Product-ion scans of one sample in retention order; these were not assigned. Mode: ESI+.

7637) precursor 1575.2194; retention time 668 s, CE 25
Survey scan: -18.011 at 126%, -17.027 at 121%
184.073,1.00
185.076,0.07
774.599,0.06
775.603,0.06
800.615,0.06
801.618,0.07
1575.210,0.05

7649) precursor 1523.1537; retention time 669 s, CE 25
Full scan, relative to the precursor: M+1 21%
184.073,1.00
185.077,0.13
186.078,0.04
746.603,0.08
747.608,0.08

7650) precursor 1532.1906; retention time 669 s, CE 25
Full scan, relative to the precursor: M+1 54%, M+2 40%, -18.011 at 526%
184.073,1.00
720.589,0.05
746.604,0.05

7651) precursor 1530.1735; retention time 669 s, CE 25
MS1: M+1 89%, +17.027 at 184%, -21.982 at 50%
86.097,0.04
184.073,1.00
744.589,0.05
760.584,0.04
786.599,0.05
1530.184,0.04

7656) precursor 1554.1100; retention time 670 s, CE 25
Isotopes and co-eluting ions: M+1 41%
86.097,0.06
184.073,1.00
185.077,0.05
307.299,0.04
385.273,0.56
386.276,0.38
387.280,0.08
392.292,0.24
393.295,0.12
636.543,0.05

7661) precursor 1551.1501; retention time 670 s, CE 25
184.073,1.00
185.077,0.10
385.273,0.05
774.600,0.11
775.602,0.12

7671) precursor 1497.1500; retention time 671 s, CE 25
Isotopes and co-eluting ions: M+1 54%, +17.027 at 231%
184.073,1.00
185.076,0.13
186.077,0.04
720.589,0.08
721.592,0.08

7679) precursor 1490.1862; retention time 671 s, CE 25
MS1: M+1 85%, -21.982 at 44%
184.073,1.00
744.588,0.06
746.604,0.11

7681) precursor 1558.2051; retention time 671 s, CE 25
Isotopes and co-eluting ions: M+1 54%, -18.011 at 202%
184.073,1.00
746.604,0.11
812.614,0.06
1558.210,0.04

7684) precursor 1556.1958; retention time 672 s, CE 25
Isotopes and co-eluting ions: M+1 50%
86.097,0.04
184.073,1.00
786.599,0.04
812.615,0.05

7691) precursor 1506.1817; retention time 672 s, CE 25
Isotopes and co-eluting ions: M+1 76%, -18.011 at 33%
184.073,1.00
746.604,0.12
760.585,0.07
1506.181,0.04

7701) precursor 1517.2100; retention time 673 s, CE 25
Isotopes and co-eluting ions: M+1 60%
184.073,1.00
185.077,0.06
746.604,0.08
747.608,0.08
770.604,0.05
771.608,0.05
1517.206,0.04

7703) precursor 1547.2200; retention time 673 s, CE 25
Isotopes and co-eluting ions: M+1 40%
184.073,1.00
185.076,0.07
746.604,0.07
747.608,0.06
801.618,0.04

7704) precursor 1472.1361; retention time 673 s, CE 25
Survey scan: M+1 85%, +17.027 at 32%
184.073,1.00
746.604,0.20

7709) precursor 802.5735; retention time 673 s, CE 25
184.073,1.00
185.077,0.25
186.077,0.09
385.273,0.05

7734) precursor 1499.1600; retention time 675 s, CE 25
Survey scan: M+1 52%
184.073,1.00
185.077,0.07
746.604,0.10
747.608,0.10

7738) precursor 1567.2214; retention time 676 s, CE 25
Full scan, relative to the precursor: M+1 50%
86.097,0.05
184.073,1.00
185.076,0.07
746.605,0.06
747.608,0.05

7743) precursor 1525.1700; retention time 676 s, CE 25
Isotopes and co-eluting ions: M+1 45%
86.097,0.05
184.073,1.00
185.077,0.08
746.604,0.12
747.608,0.12

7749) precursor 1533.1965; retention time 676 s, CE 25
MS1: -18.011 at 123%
86.097,0.04
184.073,1.00
185.077,0.07
746.604,0.06
747.608,0.06
1533.200,0.04

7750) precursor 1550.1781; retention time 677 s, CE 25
86.097,0.06
184.073,1.00
185.077,0.10
186.078,0.04
746.605,0.04
772.620,0.08

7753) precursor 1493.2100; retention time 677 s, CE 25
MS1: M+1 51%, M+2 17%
184.073,1.00
185.077,0.07
746.604,0.12
747.608,0.12
1493.207,0.04

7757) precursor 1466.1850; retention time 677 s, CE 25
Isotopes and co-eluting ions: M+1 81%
184.073,1.00
720.589,0.12
746.604,0.12
1466.184,0.05

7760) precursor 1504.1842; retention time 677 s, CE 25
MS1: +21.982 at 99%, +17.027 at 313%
86.097,0.09
184.073,1.00
198.089,0.10
746.604,0.06
758.590,0.05
772.620,0.05
1130.893,0.04
1131.389,0.04
1504.179,0.07

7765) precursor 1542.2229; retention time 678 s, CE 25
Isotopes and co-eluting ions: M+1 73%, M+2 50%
86.097,0.05
184.073,1.00
746.604,0.08
796.619,0.08

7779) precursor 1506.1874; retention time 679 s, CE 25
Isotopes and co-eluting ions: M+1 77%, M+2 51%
184.073,1.00
746.604,0.13
760.584,0.07
1506.184,0.04

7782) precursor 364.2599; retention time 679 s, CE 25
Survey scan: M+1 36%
266.284,0.78
364.260,1.00

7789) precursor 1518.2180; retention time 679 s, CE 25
184.073,1.00
746.604,0.10
772.620,0.10

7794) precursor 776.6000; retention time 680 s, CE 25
93.070,0.04
184.073,1.00
185.076,0.31
186.078,0.22
294.315,0.05
385.273,0.59
392.292,0.20

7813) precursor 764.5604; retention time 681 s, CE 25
102.128,0.07
184.073,1.00
185.077,0.11
186.078,0.06
378.276,0.08
387.289,0.23

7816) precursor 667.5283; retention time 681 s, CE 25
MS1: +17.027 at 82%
81.070,0.18
83.086,0.12
91.055,0.09
93.070,0.12
95.086,0.26
97.101,0.09
109.101,0.13
121.101,0.14
123.117,0.10
131.085,0.11
133.101,0.08
135.117,0.08
159.116,0.09
173.132,0.09
213.163,0.09
227.179,0.12
269.225,0.15
293.226,0.36
311.236,0.78
339.289,0.89
385.273,0.13
667.537,1.00

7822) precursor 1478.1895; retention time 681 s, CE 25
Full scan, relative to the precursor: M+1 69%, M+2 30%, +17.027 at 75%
184.073,1.00
732.588,0.08
746.604,0.15

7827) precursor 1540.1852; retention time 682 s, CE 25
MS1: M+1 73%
86.097,0.10
146.982,0.07
184.073,1.00
709.513,0.14
735.528,0.13
746.605,0.07
768.586,0.20
770.603,0.07
794.602,0.21
796.617,0.04
1540.200,0.04

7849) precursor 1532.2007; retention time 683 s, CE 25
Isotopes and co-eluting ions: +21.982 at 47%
184.073,1.00
772.620,0.07
1532.200,0.04

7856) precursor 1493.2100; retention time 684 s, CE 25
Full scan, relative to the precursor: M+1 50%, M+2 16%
184.073,1.00
185.077,0.07
746.605,0.10
747.608,0.11
1493.205,0.04

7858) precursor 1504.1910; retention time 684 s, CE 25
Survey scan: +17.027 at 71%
184.073,1.00
746.606,0.06
772.620,0.07

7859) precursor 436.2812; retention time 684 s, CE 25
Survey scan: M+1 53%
149.023,0.16
155.010,1.00
239.237,0.15
282.278,0.32
313.273,0.18
383.086,0.12
393.239,0.69
425.495,0.11
436.279,0.62

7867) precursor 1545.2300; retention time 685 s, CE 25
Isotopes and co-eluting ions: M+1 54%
184.073,1.00
185.077,0.08
772.620,0.08
773.623,0.09

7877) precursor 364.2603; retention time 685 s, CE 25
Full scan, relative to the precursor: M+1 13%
266.284,0.78
364.260,1.00

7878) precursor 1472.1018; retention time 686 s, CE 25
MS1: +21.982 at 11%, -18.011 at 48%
184.073,0.28
313.273,0.09
339.289,0.23
364.261,0.07
629.549,1.00
770.599,0.08

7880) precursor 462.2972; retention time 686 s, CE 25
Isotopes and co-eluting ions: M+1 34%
95.086,0.08
101.114,0.05
149.133,0.06
155.010,1.00
180.041,0.08
247.241,0.10
265.252,0.45
308.294,0.39
339.290,0.12
419.254,0.13
462.295,0.96

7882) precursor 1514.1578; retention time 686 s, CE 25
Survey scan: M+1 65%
184.073,1.00
812.616,0.16

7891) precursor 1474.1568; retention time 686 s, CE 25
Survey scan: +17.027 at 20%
184.073,1.00
339.289,0.09
340.292,0.05
629.549,0.17
630.552,0.28
631.555,0.15
772.622,0.20

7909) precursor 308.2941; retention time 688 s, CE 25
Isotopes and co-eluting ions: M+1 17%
308.294,1.00

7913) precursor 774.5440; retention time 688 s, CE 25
184.073,1.00
185.077,0.14
186.077,0.05

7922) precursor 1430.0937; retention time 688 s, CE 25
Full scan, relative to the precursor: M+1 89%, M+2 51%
313.273,0.08
339.289,1.00
364.260,0.15
390.276,0.25
561.523,0.06
587.539,0.08

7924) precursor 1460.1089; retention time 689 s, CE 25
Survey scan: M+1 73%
184.073,0.68
265.252,0.04
313.273,0.05
339.289,0.46
364.260,0.09
390.276,0.09
591.533,0.45
617.549,1.00
758.602,0.16

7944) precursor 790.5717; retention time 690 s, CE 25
184.073,1.00
185.076,0.23
186.077,0.09
385.273,0.12
406.307,0.04
605.549,0.06

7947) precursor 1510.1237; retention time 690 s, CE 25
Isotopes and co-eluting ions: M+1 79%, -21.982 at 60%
81.070,0.05
95.086,0.06
184.073,1.00
185.076,0.04
339.289,0.10
361.273,0.22
387.288,0.27
392.292,0.23
591.534,0.44
617.549,0.71
641.549,0.10
667.566,0.13
758.603,0.14

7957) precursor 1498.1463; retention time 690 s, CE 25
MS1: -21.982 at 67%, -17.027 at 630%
184.073,1.00
339.289,0.16
390.276,0.05
629.549,0.35
655.564,0.13
746.613,0.12

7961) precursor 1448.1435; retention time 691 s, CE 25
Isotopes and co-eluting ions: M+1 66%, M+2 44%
184.073,1.00
604.536,0.04
746.619,0.21

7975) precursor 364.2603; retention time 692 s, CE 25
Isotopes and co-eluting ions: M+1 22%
266.284,0.77
364.260,1.00

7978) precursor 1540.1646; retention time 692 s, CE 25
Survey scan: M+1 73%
184.073,1.00
788.615,0.14

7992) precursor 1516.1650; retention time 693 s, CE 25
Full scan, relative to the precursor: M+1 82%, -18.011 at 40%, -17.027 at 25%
184.073,1.00
788.615,0.18

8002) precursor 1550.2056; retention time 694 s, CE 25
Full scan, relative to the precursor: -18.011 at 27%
184.073,1.00
762.599,0.10
788.615,0.10
1550.208,0.05

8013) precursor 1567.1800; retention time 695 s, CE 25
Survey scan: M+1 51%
86.097,0.05
184.073,1.00
185.077,0.06
788.615,0.09
789.619,0.09

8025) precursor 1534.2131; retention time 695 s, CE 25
184.073,1.00
746.604,0.10
788.614,0.06
1534.208,0.04

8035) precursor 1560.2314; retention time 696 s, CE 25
86.097,0.04
184.073,1.00
772.621,0.10
788.615,0.06
1560.223,0.05

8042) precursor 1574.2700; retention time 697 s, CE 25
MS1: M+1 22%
184.073,1.00
185.076,0.06
788.615,0.05

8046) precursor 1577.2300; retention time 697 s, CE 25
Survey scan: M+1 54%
184.073,1.00
185.076,0.06
788.615,0.12
789.618,0.12
1577.227,0.04

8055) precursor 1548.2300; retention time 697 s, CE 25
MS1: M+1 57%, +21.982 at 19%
184.073,1.00
185.077,0.05
760.613,0.05
788.615,0.06

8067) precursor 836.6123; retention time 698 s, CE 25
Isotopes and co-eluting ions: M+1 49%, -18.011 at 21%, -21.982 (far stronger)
86.097,0.27
146.981,0.80
184.073,1.00
631.565,0.29
653.547,0.85
777.539,0.55
836.613,0.72

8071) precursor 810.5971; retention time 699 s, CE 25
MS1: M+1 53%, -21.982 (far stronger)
86.097,0.30
146.981,1.00
184.073,0.28
467.254,0.04
605.549,0.35
627.531,0.99
751.523,0.75
810.596,0.92

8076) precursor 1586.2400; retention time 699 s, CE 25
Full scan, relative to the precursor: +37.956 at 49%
86.097,0.06
184.073,1.00
185.076,0.07
798.633,0.04
1586.239,0.05

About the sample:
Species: Homo sapiens
MS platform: ABI Sciex 6600 TripleTOF
Genotype: wild type
Material: Cultured cells
Strain: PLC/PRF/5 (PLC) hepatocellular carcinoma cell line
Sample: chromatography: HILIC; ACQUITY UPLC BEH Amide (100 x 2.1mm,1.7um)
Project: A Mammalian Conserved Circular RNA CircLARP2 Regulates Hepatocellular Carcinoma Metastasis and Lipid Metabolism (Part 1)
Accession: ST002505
